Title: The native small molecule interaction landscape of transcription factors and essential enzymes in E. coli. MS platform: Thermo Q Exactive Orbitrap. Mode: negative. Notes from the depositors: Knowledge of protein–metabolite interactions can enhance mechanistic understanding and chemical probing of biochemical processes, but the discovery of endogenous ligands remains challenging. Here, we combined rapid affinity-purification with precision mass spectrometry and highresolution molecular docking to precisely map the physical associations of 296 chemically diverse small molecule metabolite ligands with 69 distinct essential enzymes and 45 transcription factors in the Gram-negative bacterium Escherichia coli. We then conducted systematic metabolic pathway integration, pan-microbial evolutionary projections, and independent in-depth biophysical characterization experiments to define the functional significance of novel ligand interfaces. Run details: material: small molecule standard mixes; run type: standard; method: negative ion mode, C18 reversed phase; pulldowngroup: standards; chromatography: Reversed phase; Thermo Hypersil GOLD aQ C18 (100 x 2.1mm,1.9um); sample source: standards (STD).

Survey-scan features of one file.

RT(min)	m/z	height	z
1.99	329.056	9.3e3	-
1.99	310.858	7.7e3	-
1.99	263.938	7.3e3	-
1.99	180.899	6.6e3	-
1.99	254.012	4.5e3	-
2.01	296.882	2.2e4	-
2.01	542.806	1.0e4	-
2.01	444.792	8.8e3	-
2.01	233.861	7.7e3	-
2.01	360.869	6.8e3	-
2.01	235.858	6.2e3	-
2.01	183.065	5.4e3	-
2.01	320.869	5.1e3	-
2.01	574.776	4.6e3	-
2.03	356.892	2.3e4	-
2.03	214.909	2.1e4	-
2.03	500.848	1.9e4	-
2.03	252.909	1.4e4	-
2.03	198.931	1.2e4	-
2.03	260.902	1.2e4	-
2.03	154.897	1.2e4	-
2.03	180.965	1.1e4	-
2.03	216.906	9.7e3	-
2.03	272.009	8.4e3	-
2.03	241.933	7.6e3	-
2.03	314.917	7.0e3	-
2.03	172.885	6.7e3	-
2.03	317.877	5.7e3	-
2.03	170.870	5.3e3	-
2.03	183.102	5.1e3	-
2.05	258.906	7.5e4	-
2.05	392.895	3.8e4	1
2.05	223.848	8.5e3	-
2.05	156.894	8.5e3	-
2.05	548.798	8.1e3	-
2.05	210.904	8.1e3	-
2.05	232.946	8.0e3	-
2.05	303.145	6.0e3	-
2.05	182.945	4.9e3	-
2.07	270.883	1.4e4	-
2.07	346.864	1.3e4	-
2.07	368.912	7.3e3	-
2.07	200.929	6.8e3	-
2.07	286.853	6.5e3	-
2.07	280.905	6.4e3	-
2.07	286.982	5.2e3	-
2.07	438.863	4.9e3	-
2.07	304.840	4.8e3	-
2.07	285.207	4.0e3	-
2.09	250.920	5.0e4	-
2.09	484.854	2.4e4	-
2.09	279.918	9.8e3	-
2.09	172.097	9.5e3	-
2.09	378.836	8.6e3	-
2.09	250.874	7.8e3	-
2.09	261.943	5.7e3	-
2.11	390.900	2.2e4	-
2.11	364.900	1.8e4	-
2.11	398.844	1.4e4	-
2.11	430.816	1.2e4	-
2.11	538.830	8.3e3	-
2.11	376.918	6.0e3	-
2.11	398.868	5.6e3	-
2.11	236.938	5.6e3	-
2.11	530.787	5.4e3	-
2.11	242.887	4.7e3	-
2.11	206.082	4.6e3	-
2.11	296.943	4.6e3	-
2.11	256.861	4.1e3	-
2.12	516.826	3.9e4	1
2.12	312.920	2.8e4	-
2.12	422.885	1.8e4	-
2.12	526.830	1.4e4	-
2.12	318.930	8.4e3	-
2.12	474.850	7.4e3	-
2.12	366.896	7.0e3	-
2.12	501.850	6.2e3	-
2.12	216.095	6.1e3	-
2.12	325.863	5.3e3	-
2.12	508.795	5.1e3	-
2.14	386.869	5.1e4	-
2.14	226.934	3.7e4	-
2.14	305.917	3.5e4	-
2.14	328.899	1.6e4	-
2.14	552.829	1.4e4	-
2.14	200.880	1.1e4	-
2.14	406.893	1.0e4	-
2.14	971.309	9.9e3	-
2.14	306.910	9.4e3	-
2.14	155.070	9.1e3	-
2.14	419.896	8.5e3	-
2.14	215.056	7.2e3	-
2.14	372.888	7.2e3	-
2.14	153.018	6.9e3	-
2.14	435.875	6.8e3	-
2.14	454.842	6.7e3	-
2.14	412.866	6.4e3	-
2.14	412.843	5.5e3	-
2.14	214.948	5.4e3	-
2.16	310.924	6.8e4	-
2.16	260.941	3.7e4	-
2.16	422.871	3.7e4	-
2.16	308.907	2.8e4	-
2.16	406.877	2.3e4	-
2.16	328.889	1.5e4	-
2.16	472.853	1.3e4	-
2.16	280.912	1.2e4	-
2.16	490.826	8.7e3	-
2.16	174.894	7.5e3	-
2.16	330.894	7.2e3	-
2.16	400.841	6.2e3	-
2.16	222.976	6.2e3	-
2.16	390.860	6.0e3	-
2.16	295.889	5.8e3	-
2.16	264.109	5.4e3	-
2.18	268.886	4.3e4	-
2.18	340.916	2.3e4	-
2.18	568.806	1.8e4	-
2.18	320.996	1.4e4	-
2.18	255.009	7.0e3	-
2.18	198.939	6.5e3	-
2.18	420.892	6.5e3	-
2.18	186.914	6.3e3	-
2.18	474.826	6.1e3	-
2.18	167.143	6.1e3	-
2.18	357.104	5.4e3	-
2.20	380.878	2.8e4	-
2.20	353.056	2.5e4	-
2.20	506.837	1.5e4	-
2.20	446.835	9.7e3	-
2.20	252.916	6.9e3	-
2.20	153.055	6.8e3	-
2.20	532.820	6.6e3	-
2.20	298.862	6.3e3	-
2.22	434.872	6.0e4	-
2.22	428.820	2.0e4	-
2.22	440.844	1.9e4	-
2.22	292.913	1.6e4	-
2.22	284.925	1.1e4	-
2.22	234.942	9.3e3	-
2.22	600.779	9.1e3	-
2.22	194.926	9.1e3	-
2.22	371.891	8.1e3	-
2.22	564.830	7.9e3	-
2.22	410.853	7.9e3	-
2.22	412.851	7.1e3	-
2.22	396.849	7.0e3	-
2.22	352.898	6.9e3	-
2.22	282.892	6.3e3	-
2.22	652.759	5.8e3	-
2.24	418.894	4.6e4	-
2.24	248.924	3.8e4	-
2.24	266.890	3.2e4	-
2.24	196.943	2.6e4	-
2.24	308.892	2.6e4	-
2.24	344.868	2.4e4	-
2.24	210.958	2.2e4	-
2.24	240.891	1.4e4	-
2.24	236.991	1.3e4	-
2.24	355.898	8.6e3	-
2.24	227.165	8.6e3	-
2.24	439.850	8.4e3	-
2.24	373.867	8.2e3	-
2.24	382.866	8.2e3	-
2.24	352.857	7.0e3	-
2.24	400.829	6.4e3	-
2.24	248.936	6.0e3	-
2.24	348.884	5.9e3	-
2.25	476.860	1.1e4	-
2.25	212.900	7.1e3	-
2.25	225.938	7.0e3	-
2.25	496.806	6.9e3	-
2.25	358.889	6.8e3	-
2.25	488.831	6.7e3	-
2.25	178.932	5.9e3	-
2.25	167.070	5.8e3	-
2.27	408.873	7.4e4	-
2.27	326.902	5.8e4	-
2.27	376.878	2.2e4	-
2.27	470.820	1.7e4	-
2.27	330.839	1.6e4	-
2.27	311.925	1.4e4	-
2.27	424.867	1.2e4	-
2.27	442.841	1.2e4	-
2.27	190.014	1.0e4	-
2.27	396.872	9.6e3	-
2.27	370.849	8.8e3	-
2.27	190.851	8.2e3	-
2.27	636.781	8.2e3	-
2.27	402.917	7.9e3	-
2.27	220.929	7.7e3	-
2.27	452.864	7.4e3	-
2.27	558.779	7.4e3	-
2.27	584.801	6.7e3	-
2.27	323.885	5.8e3	-
2.29	238.954	2.0e4	-
2.29	372.901	8.6e3	-
2.29	181.086	6.9e3	-
2.29	166.014	6.8e3	-
2.29	204.017	6.7e3	-
